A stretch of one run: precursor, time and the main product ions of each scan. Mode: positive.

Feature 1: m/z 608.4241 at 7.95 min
[87.043, 38]
[87.081, 54]
[103.075, 100]
[131.102, 48]
[147.103, 98]
[185.192, 98]
[207.156, 34]
[213.113, 54]
[228.172, 72]
[229.215, 80]
[233.187, 33]
[254.247, 32]
[273.241, 89]
[279.203, 43]
[280.165, 48]
[283.258, 58]
[298.745, 33]
[301.218, 74]
[303.195, 34]
[315.179, 49]
[316.224, 58]
[317.817, 31]
[337.261, 47]
[349.767, 40]
[431.266, 38]
[580.313, 34]
[605.423, 68]
[606.374, 40]

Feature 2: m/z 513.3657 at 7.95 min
[76.078, 45]
[103.074, 56]
[125.127, 36]
[131.111, 88]
[132.108, 44]
[145.119, 46]
[147.101, 100]
[171.174, 94]
[219.167, 49]
[228.171, 65]
[229.219, 57]
[235.174, 59]
[241.146, 41]
[290.171, 36]
[299.050, 35]
[304.011, 56]
[308.223, 52]
[327.251, 36]
[329.201, 56]
[331.285, 39]
[371.239, 40]
[373.221, 57]
[432.230, 41]
[455.330, 39]
[459.312, 46]
[471.353, 42]
[475.299, 48]
[510.334, 36]

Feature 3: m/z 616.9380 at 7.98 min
[101.061, 19]
[101.096, 19]
[147.102, 24]
[148.101, 21]
[161.071, 32]
[181.123, 27]
[187.113, 24]
[204.993, 19]
[219.159, 29]
[223.155, 20]
[228.127, 20]
[233.125, 28]
[241.148, 18]
[259.229, 19]
[261.120, 23]
[271.189, 19]
[287.257, 22]
[301.216, 30]
[347.202, 21]
[419.228, 19]
[457.312, 18]
[483.358, 22]
[550.325, 20]
[575.404, 19]
[579.380, 18]
[608.927, 23]
[615.426, 53]
[616.939, 100]

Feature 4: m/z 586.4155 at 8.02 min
[103.076, 62]
[107.087, 28]
[117.089, 38]
[131.110, 27]
[147.080, 28]
[161.119, 42]
[164.106, 47]
[173.103, 26]
[185.195, 41]
[219.164, 39]
[221.042, 30]
[228.171, 26]
[229.216, 100]
[230.145, 25]
[235.180, 26]
[244.886, 25]
[249.174, 31]
[272.207, 25]
[301.216, 82]
[308.229, 32]
[315.221, 32]
[330.264, 28]
[349.309, 45]
[403.227, 53]
[426.765, 26]
[431.259, 30]
[445.284, 44]
[502.333, 29]

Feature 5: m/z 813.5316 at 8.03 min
[117.092, 7]
[131.102, 5]
[161.122, 5]
[185.183, 6]
[227.201, 10]
[229.216, 17]
[287.263, 7]
[291.209, 6]
[359.220, 5]
[403.338, 5]
[419.185, 5]
[428.785, 5]
[481.360, 8]
[523.410, 5]
[527.357, 5]
[527.399, 5]
[532.242, 5]
[534.333, 7]
[561.428, 5]
[582.856, 5]
[692.478, 7]
[694.352, 5]
[716.427, 6]
[773.458, 5]
[810.046, 8]
[810.558, 10]
[811.575, 9]
[813.539, 100]

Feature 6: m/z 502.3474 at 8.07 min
[133.083, 6]
[160.137, 6]
[169.080, 6]
[175.151, 5]
[203.063, 3]
[205.144, 4]
[211.110, 5]
[221.152, 3]
[228.114, 6]
[229.212, 5]
[241.170, 4]
[244.229, 3]
[264.781, 5]
[313.191, 5]
[370.239, 4]
[386.673, 4]
[415.298, 4]
[416.988, 4]
[443.393, 3]
[444.406, 6]
[446.847, 4]
[455.341, 4]
[457.882, 4]
[459.386, 2]
[486.446, 5]
[488.297, 3]
[500.369, 11]
[502.348, 100]

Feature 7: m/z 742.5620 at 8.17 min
[83.058, 11]
[195.054, 8]
[242.063, 9]
[275.136, 16]
[277.160, 8]
[286.918, 8]
[300.113, 13]
[311.297, 30]
[357.136, 9]
[357.264, 8]
[382.294, 10]
[459.271, 13]
[467.037, 9]
[481.327, 11]
[498.902, 14]
[509.172, 10]
[531.356, 12]
[543.332, 13]
[553.395, 10]
[575.896, 10]
[587.409, 9]
[587.550, 8]
[597.920, 13]
[739.496, 100]
[739.573, 9]
[740.507, 60]
[741.018, 13]
[742.559, 19]

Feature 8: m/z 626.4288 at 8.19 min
[101.059, 7]
[117.092, 11]
[145.123, 6]
[155.001, 6]
[175.137, 6]
[185.191, 13]
[221.163, 6]
[228.121, 7]
[228.171, 6]
[231.168, 5]
[233.172, 14]
[252.129, 5]
[264.211, 8]
[270.260, 7]
[277.208, 6]
[287.263, 6]
[331.306, 5]
[368.928, 6]
[381.279, 5]
[399.279, 11]
[412.780, 6]
[481.717, 5]
[545.412, 5]
[583.324, 5]
[623.423, 10]
[623.948, 15]
[624.463, 5]
[626.430, 100]

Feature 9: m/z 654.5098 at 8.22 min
[81.031, 29]
[97.100, 33]
[103.077, 53]
[115.073, 42]
[133.088, 38]
[228.125, 36]
[241.238, 27]
[245.151, 27]
[250.128, 27]
[259.224, 30]
[265.169, 32]
[275.158, 33]
[311.298, 100]
[312.291, 57]
[317.227, 28]
[339.183, 27]
[341.338, 27]
[343.261, 33]
[389.243, 28]
[390.313, 38]
[395.213, 27]
[465.362, 32]
[479.266, 39]
[527.251, 32]
[638.520, 33]
[651.456, 64]
[652.449, 53]
[654.515, 84]

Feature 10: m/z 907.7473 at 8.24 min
[165.091, 9]
[196.869, 12]
[283.265, 11]
[305.250, 13]
[415.253, 12]
[430.164, 10]
[460.251, 14]
[465.369, 100]
[466.369, 88]
[466.908, 13]
[467.379, 10]
[483.379, 42]
[484.385, 17]
[506.394, 39]
[507.404, 24]
[607.369, 15]
[629.239, 12]
[705.417, 11]
[735.531, 13]
[748.505, 14]
[771.514, 12]
[795.534, 18]
[867.014, 10]
[903.588, 22]
[904.617, 24]
[905.089, 10]
[905.602, 37]
[907.746, 69]

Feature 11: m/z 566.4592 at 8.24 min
[133.086, 22]
[147.099, 15]
[220.163, 15]
[240.225, 13]
[282.284, 48]
[283.292, 18]
[299.308, 19]
[300.263, 12]
[309.284, 16]
[310.310, 20]
[311.295, 100]
[312.296, 21]
[339.862, 12]
[344.751, 12]
[375.172, 18]
[381.311, 14]
[502.386, 10]
[505.418, 12]
[509.095, 10]
[531.861, 13]
[532.464, 10]
[546.778, 13]
[548.283, 11]
[549.440, 47]
[563.395, 12]
[564.487, 11]
[564.532, 12]
[564.642, 90]

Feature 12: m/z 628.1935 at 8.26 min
[171.018, 5]
[175.136, 5]
[192.150, 5]
[223.065, 21]
[224.073, 6]
[226.045, 6]
[266.993, 10]
[267.999, 8]
[280.232, 5]
[281.050, 12]
[286.013, 5]
[297.085, 16]
[299.063, 18]
[342.011, 5]
[355.070, 51]
[356.074, 10]
[357.071, 11]
[358.076, 5]
[371.101, 100]
[372.099, 27]
[373.106, 16]
[374.099, 7]
[415.234, 7]
[429.091, 7]
[445.122, 28]
[446.114, 5]
[447.134, 6]
[626.428, 50]

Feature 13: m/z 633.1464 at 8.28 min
[161.120, 16]
[171.049, 18]
[185.129, 15]
[226.220, 15]
[234.016, 17]
[273.237, 27]
[274.188, 23]
[277.205, 24]
[278.692, 21]
[283.050, 22]
[285.008, 17]
[299.075, 18]
[311.289, 14]
[316.035, 20]
[334.650, 16]
[356.069, 25]
[357.058, 18]
[365.055, 17]
[392.769, 14]
[417.698, 15]
[482.302, 16]
[629.464, 40]
[630.453, 41]
[630.490, 26]
[630.744, 23]
[630.968, 18]
[631.460, 67]
[633.153, 100]

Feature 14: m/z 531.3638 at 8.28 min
[101.059, 13]
[103.077, 15]
[147.079, 17]
[184.895, 14]
[185.159, 18]
[219.153, 11]
[227.128, 23]
[243.240, 25]
[291.114, 12]
[297.280, 20]
[342.771, 12]
[358.756, 11]
[369.262, 13]
[394.175, 20]
[401.244, 11]
[406.274, 16]
[424.741, 15]
[450.231, 13]
[450.986, 19]
[463.282, 10]
[477.306, 15]
[489.247, 12]
[511.400, 16]
[528.339, 16]
[528.413, 12]
[529.392, 12]
[529.427, 22]
[531.366, 100]

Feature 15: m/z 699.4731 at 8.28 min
[167.109, 4]
[184.111, 3]
[208.893, 5]
[211.096, 3]
[235.197, 3]
[244.165, 5]
[254.256, 5]
[260.175, 5]
[273.187, 7]
[283.260, 3]
[303.137, 5]
[309.212, 5]
[322.315, 4]
[332.285, 6]
[346.186, 4]
[355.073, 6]
[417.306, 3]
[447.296, 5]
[484.342, 6]
[490.316, 5]
[513.382, 4]
[544.864, 6]
[566.693, 4]
[592.049, 4]
[624.783, 4]
[659.438, 4]
[677.419, 3]
[699.475, 100]

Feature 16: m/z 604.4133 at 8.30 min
[87.079, 7]
[101.057, 7]
[117.084, 8]
[129.125, 12]
[140.008, 7]
[140.080, 12]
[147.098, 11]
[177.108, 9]
[196.124, 8]
[228.140, 8]
[243.230, 8]
[269.224, 9]
[277.192, 6]
[287.261, 6]
[301.214, 6]
[311.297, 9]
[371.225, 8]
[400.713, 6]
[411.318, 6]
[479.303, 6]
[560.218, 8]
[588.493, 8]
[601.393, 9]
[601.426, 8]
[601.946, 12]
[602.422, 12]
[602.489, 7]
[604.414, 100]

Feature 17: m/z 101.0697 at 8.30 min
[101.071, 100]
[101.107, 18]
[101.425, 5]

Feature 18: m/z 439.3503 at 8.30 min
[95.095, 21]
[109.101, 37]
[137.124, 16]
[149.132, 44]
[161.128, 19]
[163.147, 79]
[175.145, 26]
[177.166, 26]
[182.088, 20]
[189.162, 20]
[191.177, 23]
[195.173, 20]
[203.179, 48]
[215.178, 25]
[221.190, 47]
[231.166, 28]
[231.206, 15]
[234.211, 22]
[243.207, 19]
[255.209, 15]
[261.184, 15]
[269.203, 17]
[313.255, 34]
[411.362, 55]
[421.348, 49]
[422.347, 46]
[423.357, 23]
[439.349, 100]

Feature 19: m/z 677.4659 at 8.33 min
[115.075, 8]
[117.092, 6]
[133.087, 12]
[140.074, 9]
[171.177, 7]
[233.191, 5]
[251.139, 11]
[315.209, 6]
[335.043, 8]
[357.214, 8]
[359.126, 6]
[369.162, 7]
[375.220, 6]
[417.255, 6]
[528.838, 6]
[550.300, 6]
[561.328, 5]
[587.182, 6]
[593.380, 6]
[643.552, 7]
[652.210, 7]
[674.503, 9]
[674.529, 11]
[674.701, 8]
[675.415, 6]
[675.443, 9]
[675.494, 19]
[677.466, 100]

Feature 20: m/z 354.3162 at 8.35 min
[80.952, 5]
[95.020, 12]
[99.060, 8]
[101.070, 12]
[121.070, 10]
[131.084, 7]
[163.112, 7]
[225.200, 10]
[228.179, 8]
[229.195, 9]
[268.255, 6]
[294.862, 9]
[295.281, 7]
[313.296, 20]
[314.294, 16]
[331.305, 100]
[332.304, 39]
[335.847, 4]
[336.310, 7]
[337.310, 7]
[341.138, 11]
[345.347, 5]
[349.311, 15]

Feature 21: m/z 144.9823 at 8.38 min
[103.952, 8]
[104.023, 13]
[117.989, 15]
[121.967, 54]
[131.962, 12]
[144.985, 100]

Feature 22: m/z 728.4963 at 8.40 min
[117.091, 6]
[133.084, 3]
[143.106, 3]
[220.146, 4]
[228.120, 5]
[238.177, 4]
[240.225, 3]
[274.183, 4]
[287.251, 4]
[335.245, 4]
[378.042, 3]
[386.144, 4]
[390.309, 3]
[414.247, 4]
[437.332, 3]
[448.369, 4]
[449.948, 3]
[469.337, 5]
[519.304, 4]
[587.558, 5]
[622.414, 3]
[686.004, 4]
[702.517, 4]
[725.487, 4]
[725.556, 40]
[726.012, 10]
[726.550, 32]
[728.496, 100]

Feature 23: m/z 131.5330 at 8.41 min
[99.950, 87]
[100.015, 91]
[111.014, 64]
[112.016, 26]
[117.958, 100]

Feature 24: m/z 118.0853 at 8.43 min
[117.957, 10]
[118.087, 100]
[118.108, 9]
[118.382, 4]

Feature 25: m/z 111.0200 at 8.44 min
[104.949, 100]

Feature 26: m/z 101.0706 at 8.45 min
[100.113, 12]
[101.070, 100]
[101.109, 10]
[101.256, 5]
[101.354, 4]

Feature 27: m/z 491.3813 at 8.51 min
[80.971, 20]
[89.054, 34]
[98.988, 64]
[109.098, 24]
[147.121, 25]
[151.149, 16]
[152.154, 25]
[167.113, 12]
[167.176, 23]
[181.008, 18]
[181.195, 21]
[261.102, 18]
[267.274, 39]
[280.864, 10]
[322.927, 15]
[325.307, 10]
[349.259, 36]
[360.696, 5]
[365.238, 77]
[366.264, 26]
[401.835, 21]
[416.137, 23]
[471.803, 14]
[475.387, 100]
[476.379, 20]
[488.371, 16]
[489.381, 42]
[491.388, 89]

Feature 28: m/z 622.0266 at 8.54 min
[115.073, 12]
[123.054, 17]
[140.069, 15]
[177.108, 12]
[207.136, 17]
[211.151, 17]
[213.176, 12]
[224.156, 16]
[232.922, 15]
[253.198, 15]
[255.152, 11]
[259.236, 15]
[264.264, 14]
[302.016, 12]
[315.205, 14]
[329.185, 18]
[365.218, 18]
[371.226, 14]
[371.969, 15]
[415.966, 12]
[433.943, 13]
[506.323, 12]
[553.523, 13]
[558.009, 13]
[619.447, 33]
[620.410, 20]
[620.442, 31]
[622.032, 100]

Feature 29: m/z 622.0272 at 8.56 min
[81.031, 11]
[117.094, 13]
[191.122, 10]
[207.985, 10]
[226.105, 9]
[228.119, 7]
[243.942, 11]
[275.249, 9]
[301.225, 18]
[310.316, 8]
[311.296, 10]
[317.213, 22]
[353.953, 7]
[361.169, 8]
[400.342, 13]
[407.999, 12]
[447.297, 7]
[475.991, 7]
[501.985, 8]
[540.020, 17]
[558.026, 11]
[561.581, 10]
[577.995, 8]
[579.351, 11]
[619.432, 20]
[619.548, 7]
[620.409, 31]
[622.031, 100]

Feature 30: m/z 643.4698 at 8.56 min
[101.061, 5]
[121.014, 4]
[125.086, 5]
[133.086, 6]
[157.125, 5]
[193.152, 3]
[228.117, 5]
[258.194, 5]
[290.816, 4]
[297.130, 5]
[299.185, 4]
[329.192, 5]
[354.149, 5]
[388.248, 12]
[389.770, 3]
[429.270, 9]
[457.900, 4]
[469.288, 3]
[477.003, 4]
[507.318, 4]
[589.445, 4]
[593.340, 3]
[622.414, 4]
[631.735, 4]
[639.776, 7]
[641.445, 6]
[641.479, 4]
[643.472, 100]

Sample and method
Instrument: maXis
Run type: blank
Data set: skin swabs
